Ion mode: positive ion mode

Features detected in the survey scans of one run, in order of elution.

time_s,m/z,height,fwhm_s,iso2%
988,636.645,3.8e1,3,-
988,621.626,3.5e1,4,-
988,498.515,2.0e1,10,-
988,696.666,1.6e1,6,-
988,453.793,1.1e1,8,-
988,550.542,3.9e1,3,-
988,648.639,3.4e1,3,-
988,540.552,3.1e1,4,-
988,526.548,2.9e1,13,-
988,139.996,2.4e1,3,-
988,597.623,1.8e1,6,-
988,684.653,1.7e1,2,-
988,145.960,1.1e1,4,-
989,591.574,3.8e1,14,-
989,496.488,1.6e1,4,-
989,111.521,1.5e1,6,-
989,215.128,1.2e1,4,-
989,359.236,8.1e0,6,-
989,662.678,3.1e1,4,-
989,559.502,1.8e1,3,-
989,113.024,8.1e0,6,-
990,660.635,4.2e1,3,-
990,554.572,3.5e1,8,-
990,601.551,2.7e1,6,-
990,685.645,1.6e1,5,-
990,513.537,1.2e1,4,-
990,746.699,1.1e1,4,-
990,580.585,5.0e1,7,-
990,618.607,4.2e1,4,-
990,539.546,2.4e1,6,-
990,670.640,2.3e1,6,-
990,665.691,2.1e1,5,-
990,714.687,2.0e1,8,-
990,526.437,1.6e1,6,-
990,511.495,1.5e1,5,-
990,506.478,1.5e1,4,-
991,602.575,3.4e1,4,-
991,647.636,2.6e1,3,-
991,655.600,1.7e1,4,-
991,171.150,1.6e1,5,-
991,497.500,1.3e1,8,-
991,112.023,3.0e1,5,-
991,600.548,2.1e1,4,-
991,229.148,1.6e1,3,-
992,620.615,4.9e1,20,-
992,146.985,4.5e1,5,-
992,636.647,3.9e1,4,-
992,664.671,3.8e1,6,-
992,590.577,3.7e1,3,-
992,591.565,3.2e1,11,-
992,182.199,2.6e1,7,-
992,528.560,1.1e1,10,-
992,465.428,1.1e1,4,-
992,478.456,8.1e0,4,-
992,564.565,4.8e1,6,-
992,576.562,4.2e1,6,-
992,102.132,4.0e1,22,-
992,662.653,3.8e1,5,-
992,538.550,3.4e1,5,-
992,676.677,3.1e1,6,-
992,688.679,2.2e1,4,-
992,613.550,1.7e1,4,-
992,331.220,1.4e1,5,-
993,648.653,4.3e1,11,-
993,604.579,3.7e1,5,-
993,538.539,3.6e1,5,-
993,561.531,1.9e1,4,-
993,612.659,1.2e1,4,-
993,693.651,1.1e1,4,-
993,606.605,5.3e1,24,-
993,594.603,5.2e1,4,-
993,623.621,3.2e1,7,-
993,720.727,2.0e1,4,-
993,487.364,1.8e1,3,-
994,634.631,4.8e1,13,-
994,608.622,4.8e1,11,-
994,565.553,3.0e1,9,-
994,533.481,2.2e1,4,-
994,575.539,1.8e1,6,-
994,149.028,1.5e1,4,-
994,557.498,1.1e1,6,-
994,576.551,4.5e1,4,-
994,650.651,3.8e1,4,-
994,520.499,2.3e1,10,-
994,631.616,2.2e1,2,-
994,684.643,1.9e1,3,-
994,556.565,1.5e1,7,-
994,494.485,1.4e1,5,-
994,355.293,1.3e1,5,-
994,157.088,1.0e1,6,-
995,550.542,3.1e1,10,-
995,656.603,2.9e1,5,-
995,574.538,2.9e1,6,-
995,529.427,2.3e1,5,-
995,523.503,2.2e1,6,-
995,511.513,1.4e1,4,-
995,443.345,1.4e1,5,-
995,543.462,1.3e1,3,-
995,738.710,1.2e1,5,-
995,490.433,1.1e1,8,-
995,564.564,3.9e1,4,-
995,588.552,3.2e1,7,-
995,660.652,3.1e1,9,-
995,524.527,3.0e1,5,-
995,540.561,3.0e1,2,-
995,559.510,1.7e1,5,-
995,399.328,1.1e1,5,-
996,582.602,3.8e1,4,-
996,607.600,2.4e1,3,-
996,642.614,2.1e1,5,-
996,105.960,1.6e1,15,-
996,470.471,1.0e1,3,-
996,927.223,9.1e0,8,-
996,604.590,4.2e1,2,-
996,547.511,1.9e1,4,-
996,215.127,1.5e1,5,-
996,722.724,1.5e1,11,-
996,627.570,1.4e1,6,-
996,558.514,1.2e1,2,-
997,568.594,4.1e1,10,-
997,621.610,3.7e1,8,-
997,617.588,3.0e1,5,-
997,647.635,2.5e1,5,-
997,682.647,2.0e1,5,-
997,139.995,1.9e1,6,-
997,585.514,1.0e1,3,-
998,567.585,2.5e1,10,-
998,736.739,1.3e1,4,-
998,610.627,3.4e1,5,-
998,607.611,2.7e1,2,-
998,574.547,2.2e1,3,-
999,623.638,3.0e1,6,-
999,706.708,2.4e1,4,-
999,512.531,2.0e1,5,-
999,695.714,1.2e1,4,-
1000,496.501,2.1e1,5,-
1000,589.541,1.9e1,4,-
1000,581.598,3.6e1,9,-
1000,688.676,2.6e1,5,-
1000,669.634,1.2e1,6,-
1001,581.587,2.7e1,5,-
1001,103.961,2.6e1,13,-
1001,549.534,2.4e1,7,-
1001,690.683,1.8e1,4,-
1001,725.684,8.1e0,5,-
1001,273.177,3.3e1,3,-
1001,547.499,2.2e1,6,-
1001,573.526,1.8e1,9,-
1001,686.674,1.6e1,5,-
1001,535.508,1.3e1,4,-
1001,709.642,1.2e1,4,-
1002,554.575,3.3e1,7,-
1002,565.554,3.1e1,7,-
1002,571.497,1.7e1,4,-
1002,184.998,1.2e1,6,-
1002,768.727,1.0e1,4,-
1002,124.091,1.0e1,6,-
1002,603.571,2.3e1,10,-
1002,927.223,9.1e0,8,-
1002,717.691,9.1e0,4,-
1003,182.197,3.6e1,6,-
1003,638.653,2.9e1,5,-
1003,602.583,2.8e1,3,-
1003,614.558,2.8e1,7,-
1003,548.523,2.6e1,7,-
1003,629.599,2.3e1,4,-
1003,546.505,2.2e1,8,-
1003,563.546,2.1e1,4,-
1003,724.698,1.3e1,4,-
1003,437.355,1.0e1,2,-
1003,517.325,9.6e0,5,-
1003,483.481,8.7e0,5,-
1003,592.595,4.6e1,9,-
1003,564.563,3.8e1,4,-
1003,536.522,3.1e1,11,-
1003,630.618,3.0e1,6,-
1003,524.518,2.7e1,10,-
1003,617.599,2.7e1,4,-
1003,670.635,2.6e1,6,-
1003,661.648,2.2e1,3,-
1003,732.720,1.6e1,7,-
1004,618.600,3.7e1,7,-
1004,603.558,2.8e1,8,-
1004,720.719,2.6e1,7,-
1004,600.551,2.2e1,5,-
1004,667.706,1.4e1,5,-
1004,500.533,1.0e1,5,-
1004,648.641,4.1e1,4,-
1004,646.631,3.5e1,7,-
1004,651.653,2.3e1,5,-
1004,217.114,2.2e1,6,-
1004,279.165,1.6e1,4,-
1004,105.960,1.5e1,10,-
1004,513.536,1.0e1,5,-
1005,552.560,4.3e1,6,-
1005,576.555,3.6e1,9,-
1005,371.315,2.3e1,4,-
1005,684.646,1.5e1,5,-
1005,707.643,1.1e1,4,-
1005,622.625,4.7e1,11,-
1005,664.682,2.9e1,7,-
1005,541.557,1.7e1,8,-
1005,157.093,9.1e0,4,-
1006,580.595,5.9e1,10,-
1006,636.641,4.5e1,9,-
1006,650.653,4.3e1,5,-
1006,560.518,2.2e1,10,-
1006,655.618,1.6e1,4,-
1006,171.152,1.5e1,10,-
1006,622.637,4.4e1,5,-
1006,609.613,3.1e1,8,-
1006,658.626,2.8e1,6,-
1006,496.494,2.4e1,3,-
1006,629.576,2.4e1,6,-
1007,634.639,4.4e1,3,-
1007,538.170,3.5e1,3,-
1007,534.507,2.6e1,12,-
1007,625.545,1.4e1,3,-
1007,514.541,1.0e1,4,-
1007,566.561,4.4e1,4,-
1007,524.525,2.8e1,7,-
1007,406.341,2.7e1,8,-
1007,649.647,2.7e1,3,-
1007,680.702,2.4e1,6,-
1007,702.694,2.1e1,3,-
1007,572.518,1.9e1,8,-
1007,511.514,1.8e1,6,-
1008,537.172,3.9e1,5,-
1008,595.597,3.1e1,7,-
1008,621.627,2.8e1,6,-
1008,129.992,1.3e1,15,-
1008,518.466,1.2e1,5,-
1008,575.427,1.0e1,3,-
1008,582.604,5.1e1,11,-
1008,603.576,2.8e1,4,-
1008,510.519,1.9e1,6,-
1008,556.614,1.5e1,3,-
1009,632.623,3.9e1,3,-
1009,669.619,1.9e1,5,-
1009,170.099,1.4e1,6,-
1009,273.178,3.5e1,7,-
1009,734.753,1.4e1,2,-
1010,182.193,2.9e1,4,-
1010,643.608,1.9e1,3,-
1010,509.496,1.7e1,7,-
1010,683.654,1.6e1,3,-
1010,633.603,3.5e1,4,-
1010,331.215,1.5e1,6,-
1011,550.547,4.5e1,4,-
1011,638.668,4.3e1,5,-
1011,566.569,4.3e1,11,-
1011,648.642,4.2e1,9,-
1011,605.583,3.4e1,7,-
1011,526.544,2.8e1,5,-
1011,639.663,1.9e1,3,-
1011,136.028,1.6e1,5,-
1011,568.589,4.2e1,3,-
1011,562.541,3.8e1,10,-
1011,674.648,2.5e1,7,-
1011,102.092,1.9e1,11,-
1011,506.470,1.8e1,7,-
1011,570.599,1.8e1,4,-
1011,685.672,1.6e1,5,-
1011,569.578,1.5e1,5,-
1012,660.658,4.2e1,5,-
1012,647.616,3.3e1,8,-
1012,554.566,2.8e1,7,-
1012,534.499,2.4e1,5,-
1012,672.640,2.3e1,3,-
1012,229.149,1.8e1,7,-
1012,698.648,1.6e1,6,-
1012,584.508,1.5e1,4,-
1012,747.704,9.1e0,4,-
1012,634.632,4.7e1,9,-
1012,601.543,2.3e1,4,-
1013,646.635,4.0e1,6,-
1013,273.172,3.6e1,4,-
1013,619.599,2.9e1,7,-
1013,617.595,2.6e1,11,-
1013,642.596,2.4e1,4,-
1013,684.663,2.3e1,3,-
1013,687.674,1.7e1,5,-
1013,158.967,1.1e1,3,-
1013,596.619,5.2e1,7,-
1013,644.618,3.9e1,5,-
1013,621.616,3.6e1,8,-
1013,170.102,1.6e1,6,-
1013,250.192,1.2e1,4,-
1014,581.588,3.8e1,10,-
1014,567.575,3.2e1,4,-
1014,614.566,2.6e1,4,-
1014,565.554,2.5e1,5,-
1014,136.022,1.0e1,6,-
1014,630.598,3.9e1,14,-
1014,692.688,3.2e1,6,-
1014,718.729,2.3e1,7,-
1014,521.486,1.9e1,5,-
1014,102.095,1.9e1,8,-
1014,514.545,1.8e1,6,-
1014,730.722,1.8e1,4,-
1014,105.965,8.4e0,7,-
1015,632.622,4.5e1,4,-
1015,604.589,4.4e1,7,-
1015,590.566,3.9e1,4,-
1015,640.634,2.1e1,4,-
1015,611.653,1.7e1,6,-
1015,508.497,1.6e1,3,-
1015,712.677,1.1e1,5,-
1015,616.601,3.7e1,5,-
1015,182.198,3.3e1,8,-
1015,636.647,3.0e1,6,-
1015,525.520,2.4e1,3,-
1015,563.537,2.3e1,4,-
1015,129.994,1.1e1,7,-
1015,149.936,8.8e0,4,-
1016,608.614,4.8e1,3,-
1016,562.536,3.7e1,4,-
1016,638.671,3.1e1,4,-
1016,623.652,2.7e1,4,-
1016,547.511,2.0e1,7,-
1016,685.659,1.7e1,7,-
1016,622.640,4.7e1,4,-
1016,548.528,3.0e1,5,-
1016,715.700,1.4e1,5,-
1017,103.963,2.3e1,6,-
1017,672.658,2.2e1,3,-
1017,654.597,1.7e1,4,-
1017,506.477,1.5e1,7,-
1017,609.625,2.7e1,4,-
1017,523.511,1.5e1,4,-
1018,102.091,1.6e1,4,-
1018,486.273,1.4e1,4,-
1018,193.162,5.7e1,6,-
1018,391.301,2.5e1,3,-
1018,173.141,2.0e1,6,-
1018,525.547,1.2e1,3,-
1018,149.139,9.1e0,4,-
1019,337.700,4.4e1,4,-
1019,240.239,4.2e1,3,-
1019,698.669,3.8e1,7,-
1019,198.189,3.5e1,5,-
1019,211.178,4.6e1,6,-
1019,340.042,4.3e1,5,-
1019,352.328,3.5e1,3,-
1019,431.333,3.0e1,4,-
1019,366.351,2.6e1,3,-
1019,395.367,1.1e1,5,-
1020,282.290,4.8e1,4,-
1020,175.155,3.8e1,5,-
1020,599.526,2.7e1,3,-
1020,248.170,2.5e1,5,-
1020,361.338,2.4e1,4,-
1020,399.319,1.6e1,2,-
1020,545.493,1.4e1,6,-
1020,109.106,1.1e1,4,-
1021,340.179,4.1e1,4,-
1021,191.151,2.3e1,4,-
1021,170.110,1.1e1,4,-
1021,602.585,2.4e1,3,-
1021,208.179,1.6e1,5,-
1021,338.539,1.5e1,3,-
1022,522.520,2.7e1,3,-
1022,657.620,2.4e1,6,-
1022,600.554,2.3e1,4,-
1022,102.088,1.8e1,5,-
1022,588.552,3.5e1,5,-
1022,658.628,3.5e1,3,-
1022,102.075,1.0e1,6,-
1023,652.686,3.5e1,5,-
1023,629.583,2.4e1,4,-
1023,129.992,1.4e1,2,-
1023,735.717,1.2e1,3,-
1023,391.292,3.4e1,9,-
1024,368.402,4.1e1,4,-
1024,609.619,3.7e1,4,-
1024,688.664,3.4e1,3,-
1024,702.681,3.0e1,5,-
1024,546.513,2.4e1,6,-
1024,661.665,2.1e1,5,-
1024,484.500,1.7e1,5,-
1024,596.618,5.2e1,4,-
1024,607.607,5.0e1,4,-
1024,568.592,4.3e1,5,-
1024,617.599,3.0e1,7,-
1024,560.525,2.9e1,5,-
1024,615.568,2.9e1,8,-
1024,613.562,2.5e1,5,-
1024,546.494,2.3e1,9,-
1024,508.505,2.1e1,4,-
1024,331.227,1.5e1,6,-
1025,413.281,3.7e1,9,-
1025,524.523,3.5e1,5,-
1025,611.649,2.4e1,5,-
1025,639.567,2.1e1,5,-
1025,711.660,1.7e1,4,-
1025,527.549,1.3e1,4,-
1025,136.027,1.0e1,7,-
1025,695.761,9.9e0,5,-
1025,706.499,9.1e0,3,-
1025,638.662,5.1e1,4,-
